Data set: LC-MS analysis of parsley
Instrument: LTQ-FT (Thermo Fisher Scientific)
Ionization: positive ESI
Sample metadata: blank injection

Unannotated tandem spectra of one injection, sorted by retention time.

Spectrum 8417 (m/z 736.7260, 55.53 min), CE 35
334.0760  664
429.1597  569
449.4973  601
524.1160  747
536.3487  284
542.5267  348
579.5794  284
638.7692  410
640.1065  696
664.0897  376
682.4676  715
689.8784  747
699.8646  379
704.2546  597
727.9540  1000

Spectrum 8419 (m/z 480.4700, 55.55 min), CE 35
181.0634  171
191.1696  199
261.0229  152
318.8185  136
327.2628  112
336.9584  235
353.1759  117
369.0202  104
390.2885  91
405.2243  121
408.8441  94
416.6908  222
421.2748  434
423.3649  390
436.9315  208
439.2485  261
462.2960  1000
463.1702  315

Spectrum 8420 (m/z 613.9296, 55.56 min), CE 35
235.0986  229
248.1494  398
252.9252  217
305.2539  220
357.1951  238
382.9526  238
428.2719  259
429.2986  381
474.5667  429
519.7274  378
522.1349  252
540.2539  326
541.3102  262
542.2146  227
572.7159  237
578.2801  650
584.2772  752
595.6052  1000

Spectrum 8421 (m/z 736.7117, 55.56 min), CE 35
450.3759  461
568.3768  271
595.3776  1000
641.2074  873
648.4218  251
708.7151  334
717.2197  356
717.9190  272
718.7358  772
720.3781  306

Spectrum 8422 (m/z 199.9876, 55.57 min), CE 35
158.8634  1000
183.1180  72

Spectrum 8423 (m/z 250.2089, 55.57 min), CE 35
100.9058  49
115.0312  175
116.1363  79
118.0893  59
135.9711  139
162.0083  62
173.0059  321
174.0527  1000
175.9933  51
179.9957  127
204.1020  198
206.2609  195
207.0545  49
209.1396  324
217.1225  49
232.0737  398
232.9725  150
241.1745  80

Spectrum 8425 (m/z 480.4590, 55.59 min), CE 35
222.9119  269
226.8703  113
295.3589  515
306.2388  222
328.7036  192
337.0646  266
355.0734  152
377.2994  722
392.2234  541
417.1722  252
421.2387  159
430.3764  115
435.1329  216
438.3149  331
445.1598  213
450.3071  184
462.3575  1000
463.2955  707

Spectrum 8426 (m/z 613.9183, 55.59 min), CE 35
267.9921  356
283.2065  303
296.2122  790
311.1379  279
316.2802  285
357.1964  575
426.2146  726
440.0447  583
467.6523  842
504.9214  411
508.4611  904
523.2053  511
540.4682  495
550.2866  351
554.9251  1000
568.1089  321
569.1049  232
595.3801  458

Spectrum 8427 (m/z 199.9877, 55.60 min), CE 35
158.9444  1000
182.1271  47

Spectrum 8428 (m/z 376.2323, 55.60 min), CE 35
122.9331  112
165.0624  166
243.3054  240
292.1801  108
292.9695  229
294.8455  142
299.2009  183
312.9014  523
322.3113  157
323.1621  109
327.3113  182
330.7596  292
334.2714  286
335.0607  185
341.2626  448
348.3926  226
358.2552  542
359.0392  1000

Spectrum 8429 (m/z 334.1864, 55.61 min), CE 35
108.9995  197
115.0376  102
124.9842  127
169.2176  80
242.7300  97
245.1215  104
246.0851  98
253.2575  82
256.8503  102
270.7601  114
275.2286  218
284.7479  290
289.2376  126
290.3239  123
292.8379  127
298.9404  1000
316.3214  884
317.1698  728

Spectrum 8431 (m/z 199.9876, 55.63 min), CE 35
158.9636  1000

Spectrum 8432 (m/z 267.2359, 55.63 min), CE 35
80.9931  108
95.0636  114
96.9883  135
108.9392  160
123.0943  220
163.2044  96
167.0646  104
169.1733  163
207.2330  129
208.9849  469
211.2015  130
221.1380  176
225.1228  124
226.0064  208
231.2470  241
235.0076  248
249.1848  1000
251.0134  177

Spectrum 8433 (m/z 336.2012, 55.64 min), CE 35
98.8884  57
123.1317  180
125.1365  76
140.9520  62
143.1695  56
151.0250  41
187.1907  42
189.9563  84
194.1472  44
251.2225  71
251.9823  62
260.9738  42
274.3008  85
276.1118  77
291.0251  93
308.0457  86
318.2446  1000
319.1422  314

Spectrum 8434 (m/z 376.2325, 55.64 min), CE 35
134.8671  143
137.1375  234
157.0110  85
177.0706  91
273.1089  120
291.9455  97
304.9079  245
313.2064  449
322.9971  132
327.2516  366
331.1088  386
332.1566  131
334.7738  461
338.9371  202
340.2207  312
341.0143  257
358.2937  1000
367.1793  143

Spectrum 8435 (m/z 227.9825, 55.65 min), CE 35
169.1440  42
170.1014  48
175.0961  98
186.9458  1000
193.1719  95
209.0372  148
210.0939  334
211.0976  71

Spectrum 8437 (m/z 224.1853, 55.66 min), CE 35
182.8876  728
207.0127  1000
208.1403  187

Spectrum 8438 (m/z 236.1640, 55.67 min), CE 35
151.0663  96
165.9961  1000

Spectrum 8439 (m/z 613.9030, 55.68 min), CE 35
270.1112  478
355.1501  352
369.0170  646
397.2059  463
409.0375  420
425.3777  1000
439.4415  278
481.2739  278
482.5077  362
501.9468  352
543.0889  514
546.3756  366
560.8250  352
568.0633  306
576.0325  553
595.2419  392
596.3856  791
597.6989  494

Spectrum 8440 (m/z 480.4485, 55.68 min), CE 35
240.0476  183
253.1983  214
278.9999  469
344.3003  158
351.2808  148
352.4242  178
367.4508  135
368.3039  158
392.0840  207
402.7625  177
419.4575  348
422.4409  208
434.2264  133
435.9659  267
444.3924  244
445.2578  358
462.2581  604
463.2448  1000

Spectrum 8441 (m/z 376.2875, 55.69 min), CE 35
120.8571  67
127.1041  80
136.9106  133
156.9719  56
168.9422  74
241.1911  67
272.8887  69
285.2918  67
292.8758  74
298.9086  78
300.7957  58
302.9637  67
312.9962  408
330.9864  458
334.9745  112
341.0314  611
358.2320  1000
359.0404  885

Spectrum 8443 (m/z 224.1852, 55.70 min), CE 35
182.8634  686
206.9953  1000
208.0753  178

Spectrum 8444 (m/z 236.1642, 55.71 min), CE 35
151.0816  90
166.0146  1000

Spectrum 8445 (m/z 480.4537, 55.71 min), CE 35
250.2064  437
250.9485  229
295.3182  243
307.3322  178
365.0180  184
375.1586  177
379.0752  224
381.3068  165
393.3598  316
400.1028  278
415.9477  233
422.0768  252
434.1519  475
439.2340  387
443.9994  314
460.3130  257
462.4715  1000
463.2496  852

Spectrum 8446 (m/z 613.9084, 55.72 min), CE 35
266.9587  119
281.1879  263
323.3724  337
333.0347  118
353.3234  156
357.0219  1000
376.1758  182
381.2668  333
409.5047  181
443.2103  229
465.3572  504
494.9324  162
525.4330  613
567.4716  256
570.2964  442
579.5590  161
588.2820  625
595.0804  616

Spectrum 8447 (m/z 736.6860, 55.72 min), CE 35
349.9969  226
411.0385  416
414.9277  332
425.0870  605
495.2714  374
508.0588  205
542.7061  247
635.8613  206
637.7151  268
659.6587  437
700.1955  268
719.3187  1000

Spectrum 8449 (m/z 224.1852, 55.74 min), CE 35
182.8864  739
200.9672  68
207.0106  1000
208.1087  165

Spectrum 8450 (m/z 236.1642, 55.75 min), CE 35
151.0497  67
166.0119  1000

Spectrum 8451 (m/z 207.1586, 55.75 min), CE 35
88.9716  233
132.9798  488
145.0432  280
151.0847  1000
189.0652  93

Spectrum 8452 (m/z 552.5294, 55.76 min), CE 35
226.8552  299
256.1706  385
282.2909  210
323.2160  173
414.2803  231
429.5255  357
449.1219  173
451.4728  174
462.5123  198
489.1638  920
493.7491  693
495.5425  219
506.4970  408
517.1769  542
534.2607  869
535.2333  1000
536.4921  153
537.8242  286

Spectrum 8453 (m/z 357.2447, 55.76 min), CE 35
311.1577  47
315.8062  53
321.2402  82
339.1974  1000

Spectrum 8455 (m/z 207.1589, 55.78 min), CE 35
88.9752  190
133.0124  457
145.0246  354
151.0700  1000
189.1647  84

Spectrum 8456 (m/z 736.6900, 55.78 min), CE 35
345.3049  638
571.3741  312
692.0989  1000
718.3182  628
719.3007  364

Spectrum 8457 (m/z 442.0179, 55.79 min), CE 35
255.1141  170
273.0143  133
278.0499  138
298.6747  180
309.0166  131
310.3044  113
311.2692  115
323.2109  408
353.4381  340
381.2285  117
382.8185  111
384.7247  114
401.2245  312
406.0683  141
418.8766  359
419.6963  179
423.3174  1000
424.3154  490

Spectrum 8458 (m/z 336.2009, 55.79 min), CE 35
96.8843  107
110.8713  94
113.0201  89
114.8876  141
123.0090  359
167.0483  54
169.0269  142
200.0214  52
250.9602  219
277.0261  96
285.0422  73
290.1368  85
290.9831  91
294.9956  151
300.7682  85
304.9763  52
318.1506  1000
319.1347  453

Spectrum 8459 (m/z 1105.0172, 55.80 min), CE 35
962.8009  1000
1086.9706  911

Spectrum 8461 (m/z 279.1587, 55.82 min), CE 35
148.9091  423
167.0567  94
191.0399  93
204.8004  1000
221.1411  208
242.9788  46
261.0930  232
262.9954  58

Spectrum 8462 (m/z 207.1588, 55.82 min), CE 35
89.0200  240
133.0459  557
145.0665  302
151.0443  1000
189.0658  70
190.8695  48

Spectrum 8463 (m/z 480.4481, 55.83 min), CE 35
163.1825  110
177.1920  98
198.1050  118
239.2392  86
265.0381  121
287.7534  343
330.2509  151
344.8060  143
383.9135  102
391.3281  99
400.1291  123
422.3596  171
423.3079  468
438.9911  101
444.5409  220
462.3558  486
463.0954  1000
471.3149  111

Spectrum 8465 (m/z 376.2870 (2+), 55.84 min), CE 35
169.1752  76
212.4402  77
285.9419  73
291.2093  78
295.1373  98
301.0425  146
313.0782  142
317.0824  110
320.5952  91
327.1060  166
331.0065  281
335.3619  152
340.0064  114
341.0057  619
358.3564  1000
359.2365  292
366.8076  118
508.4098  92

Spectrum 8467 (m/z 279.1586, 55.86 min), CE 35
135.0604  45
148.9397  391
167.0341  53
193.0473  54
204.8328  1000
219.0118  48
221.1799  134
235.1307  88
243.1709  42
261.1574  256
263.0016  49

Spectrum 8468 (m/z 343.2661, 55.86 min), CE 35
307.1483  40
325.1866  1000

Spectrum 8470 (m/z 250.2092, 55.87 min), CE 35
101.0796  92
101.9590  65
115.0712  133
115.9464  87
136.0853  75
165.0637  51
172.9585  354
174.0936  1000
180.1747  116
191.1451  114
191.8589  47
204.0077  181
208.9267  200
209.9819  53
222.2326  63
232.0826  533
232.9818  196
241.1574  40

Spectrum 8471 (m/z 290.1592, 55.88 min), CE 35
123.1592  40
154.8302  45
169.0475  93
184.8639  66
227.1788  49
228.2562  45
241.2508  49
248.9570  77
254.9735  370
260.2795  46
272.0626  511
273.0063  1000
281.0219  59

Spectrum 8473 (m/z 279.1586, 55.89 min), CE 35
148.9594  368
167.0503  77
191.0858  59
203.1189  59
204.8937  1000
234.8810  102
243.2183  110
261.2680  244

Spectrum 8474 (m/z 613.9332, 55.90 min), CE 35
236.0000  417
341.2224  256
349.2491  275
368.2571  677
397.3981  209
405.4185  239
430.0571  429
469.4836  243
511.3302  303
541.3543  559
555.2551  702
556.3912  441
568.5507  1000
578.0399  292
585.8507  298
594.4041  270
595.5381  232
596.3802  658

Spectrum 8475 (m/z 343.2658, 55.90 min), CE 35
307.2682  62
325.2072  1000

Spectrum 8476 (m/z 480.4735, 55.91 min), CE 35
333.3502  240
354.9710  151
381.1682  431
392.3328  256
409.3668  153
416.9084  175
420.4811  261
423.3448  235
428.9875  314
434.3883  558
435.4691  188
437.8714  150
438.9305  150
441.7054  227
444.1770  275
445.2191  218
462.2827  1000
463.1125  300

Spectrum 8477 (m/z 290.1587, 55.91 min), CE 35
169.0038  75
177.1202  70
185.0305  62
226.8689  220
241.0033  57
244.0104  87
249.0229  72
254.8071  650
272.0693  754
272.9519  1000

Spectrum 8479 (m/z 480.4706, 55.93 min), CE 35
199.0152  120
239.7641  118
278.2697  234
309.3409  231
331.2457  166
336.7547  176
362.4128  219
367.1322  183
392.2092  193
394.7026  149
419.2275  110
423.3399  124
435.2780  323
438.2349  119
442.7976  250
445.1018  246
462.3653  1000
478.9704  130

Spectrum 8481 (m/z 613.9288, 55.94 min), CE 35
252.2906  282
341.2639  235
350.3626  238
355.4330  131
356.9741  413
359.0443  327
382.9717  121
411.1472  326
425.3068  528
427.4568  131
483.3805  208
511.3520  355
525.2414  282
546.2729  499
561.3209  228
567.9979  177
576.0493  131
578.6633  1000

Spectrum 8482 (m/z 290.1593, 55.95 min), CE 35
168.9879  179
226.9731  193
249.0304  46
255.0020  507
259.1321  58
266.8361  44
272.0171  365
272.7547  1000

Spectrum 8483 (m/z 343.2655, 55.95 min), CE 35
325.2863  1000

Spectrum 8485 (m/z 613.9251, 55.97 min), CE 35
223.0699  271
235.1705  279
307.0208  211
345.0594  846
358.0174  347
425.4445  202
437.1462  213
450.3744  403
496.0397  229
511.1270  340
515.6087  238
556.2029  377
566.8987  1000
567.9919  375
570.4473  881
576.2570  383
595.0408  601
596.4828  464

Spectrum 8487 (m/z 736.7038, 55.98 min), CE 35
278.0948  195
304.0671  365
355.1042  396
609.0829  437
689.8358  566
692.8252  210
718.4417  1000

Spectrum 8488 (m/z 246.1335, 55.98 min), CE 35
168.8308  109
205.0044  174
229.1104  1000

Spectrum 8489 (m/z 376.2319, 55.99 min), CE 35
146.9929  96
171.1736  91
200.8757  117
211.0585  93
213.1863  109
231.0116  104
243.0214  153
244.1639  111
267.1785  99
309.1066  96
313.3143  171
329.9608  255
331.0793  142
334.7435  416
341.2055  570
352.9787  102
357.9991  619
359.0832  1000

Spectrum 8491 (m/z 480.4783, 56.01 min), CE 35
271.1488  346
335.3069  359
349.2877  208
392.9812  289
394.8343  300
407.2211  282
409.2788  731
418.7814  128
421.1265  158
422.2288  336
423.4356  478
433.8015  667
436.2488  225
439.3137  296
444.5073  291
445.2009  141
462.3570  1000
463.3005  448

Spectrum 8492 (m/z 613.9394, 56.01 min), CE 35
283.0429  286
297.3010  138
312.3260  186
357.3016  175
363.2425  306
383.3893  153
394.2772  154
449.5235  132
483.1936  175
525.1935  168
546.0606  168
554.1655  128
555.2420  209
578.0629  284
586.5068  186
595.3231  1000
596.2012  456
596.8569  134

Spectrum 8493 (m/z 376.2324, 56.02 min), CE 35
166.9209  93
195.1013  120
198.9163  137
211.0542  85
235.2258  138
245.0160  125
259.2048  86
260.3267  73
300.8989  143
313.0932  351
331.0178  184
332.3092  136
334.8561  107
340.4104  131
341.1449  344
344.9539  113
358.3259  1000
359.0796  688

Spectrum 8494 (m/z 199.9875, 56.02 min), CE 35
83.9753  44
97.0243  49
158.8483  1000
181.9392  75

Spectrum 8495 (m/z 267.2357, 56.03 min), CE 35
96.9656  114
110.8624  61
122.9066  93
137.0116  102
152.9202  131
162.9639  73
169.1036  163
203.1820  79
207.1027  90
209.0715  447
211.0778  78
220.9473  100
231.1931  282
235.1229  177
238.9180  65
249.1665  1000
250.0892  143
251.0386  102

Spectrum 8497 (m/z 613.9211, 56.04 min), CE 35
309.1322  161
339.0533  260
383.1788  246
399.2220  178
413.2309  314
439.5192  195
441.1934  399
482.2114  347
511.2766  613
517.2418  212
568.0781  433
577.6318  567
595.1255  1000
596.1207  526

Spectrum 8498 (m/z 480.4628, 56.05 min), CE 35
177.1986  239
213.2063  294
258.1234  517
292.2662  223
307.1921  412
325.0735  252
358.8855  1000
365.1942  234
393.1829  411
397.2654  423
401.0968  272
407.4184  367
408.3622  312
430.9567  705
438.8168  222
444.6694  525
462.0036  589
463.2258  749

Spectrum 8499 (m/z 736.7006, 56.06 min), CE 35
618.1061  1000
674.5366  582
699.5047  887
700.8172  342
718.4405  693
719.1436  628

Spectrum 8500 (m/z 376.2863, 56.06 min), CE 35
137.0372  230
160.1044  205
186.9692  266
213.1953  253
253.0792  528
255.1439  297
283.2592  257
285.2165  169
298.8890  348
304.3770  269
313.1663  373
323.2065  418
334.2529  234
335.0480  688
341.1514  1000
356.2134  201
359.2734  861
367.3098  677

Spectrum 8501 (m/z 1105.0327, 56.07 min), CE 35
536.8563  598
795.9594  264
1058.7214  1000

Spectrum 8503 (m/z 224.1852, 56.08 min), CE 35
182.8492  800
207.0999  1000
208.0428  257

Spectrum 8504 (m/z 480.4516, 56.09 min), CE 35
152.9858  116
249.2753  87
253.2363  165
291.3463  102
295.2951  139
347.7455  89
370.9058  80
387.1410  175
407.0197  102
409.2633  132
421.0299  131
422.3953  238
423.3479  151
434.2194  177
437.4414  93
445.1557  257
462.2455  1000
470.7293  90

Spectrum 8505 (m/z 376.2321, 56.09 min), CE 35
122.9582  384
169.0152  412
175.0927  283
189.1585  244
213.0705  314
256.1457  241
287.0202  296
292.2047  377
298.9074  527
313.2908  1000
318.0318  273
332.3650  337
334.9279  392
341.3798  787
345.0325  711
348.3707  254
359.2577  797
366.0174  262

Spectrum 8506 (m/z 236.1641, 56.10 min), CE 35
151.0536  95
166.0644  1000

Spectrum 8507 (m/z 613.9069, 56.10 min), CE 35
253.1783  72
271.2276  89
295.1724  79
341.2731  95
387.4344  85
411.1659  197
433.2749  126
446.2354  81
484.3281  128
485.1851  97
515.3293  187
521.7381  175
537.1531  55
539.3472  55
541.3549  268
595.1101  1000
596.2042  147
597.4302  123

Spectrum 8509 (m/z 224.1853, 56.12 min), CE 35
182.8939  609
200.8030  46
207.0158  1000
208.0832  177

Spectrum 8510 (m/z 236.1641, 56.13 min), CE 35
150.9650  78
166.0175  1000
